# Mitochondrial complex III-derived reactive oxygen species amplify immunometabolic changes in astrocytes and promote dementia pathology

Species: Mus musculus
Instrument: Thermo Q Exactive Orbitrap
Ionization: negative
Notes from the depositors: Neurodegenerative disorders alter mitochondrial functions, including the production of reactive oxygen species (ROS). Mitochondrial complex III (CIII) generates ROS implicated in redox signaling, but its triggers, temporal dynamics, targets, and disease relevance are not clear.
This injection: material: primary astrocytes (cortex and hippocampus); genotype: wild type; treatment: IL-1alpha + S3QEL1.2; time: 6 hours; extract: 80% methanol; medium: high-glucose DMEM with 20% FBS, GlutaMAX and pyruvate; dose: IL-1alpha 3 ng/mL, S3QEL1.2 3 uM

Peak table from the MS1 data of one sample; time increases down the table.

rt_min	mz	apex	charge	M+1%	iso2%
15.40	272.471	1.0e5	-	-	-
15.40	334.880	7.7e4	-	-	-
15.40	739.906	3.6e4	-	-	-
15.40	96.973	2.9e4	-	-	-
15.40	178.884	2.5e4	-	-	-
15.42	314.880	1.6e5	-	-	-
15.42	274.872	1.3e5	-	-	-
15.42	302.482	6.5e4	-	-	-
15.42	255.913	3.5e4	-	-	-
15.42	137.940	3.1e4	-	-	-
15.42	191.034	2.8e4	-	-	-
15.42	374.846	2.7e4	-	-	-
15.42	358.887	2.6e4	-	-	-
15.44	543.967	9.9e4	-	-	-
15.46	252.924	3.7e5	-	-	-
15.46	234.914	2.1e5	-	-	-
15.46	262.962	3.4e4	-	-	-
15.46	132.868	2.8e4	-	-	-
15.49	338.988	3.0e5	1	8	-
15.49	175.946	6.3e4	-	-	-
15.49	176.944	4.5e4	-	-	-
15.49	116.983	2.4e4	-	-	-
15.51	323.146	1.3e5	-	-	-
15.51	262.039	6.2e4	-	-	-
15.51	421.123	3.4e4	-	-	-
15.51	278.920	2.6e4	-	-	-
15.51	436.965	2.5e4	-	-	-
15.53	330.902	1.1e5	-	-	-
15.53	312.891	1.1e5	-	-	-
15.53	348.912	4.0e4	-	-	-
15.53	360.970	3.2e4	-	-	-
15.55	168.991	4.3e4	-	-	-
15.55	253.924	3.2e4	-	-	-
15.57	191.013	9.6e4	-	-	-
15.59	202.029	2.7e4	-	-	-
15.62	134.036	2.4e4	-	-	-
15.64	239.871	4.4e4	-	-	-
15.64	145.091	3.6e4	-	-	-
15.66	162.893	4.4e4	-	-	-
15.66	236.870	4.2e4	-	-	-
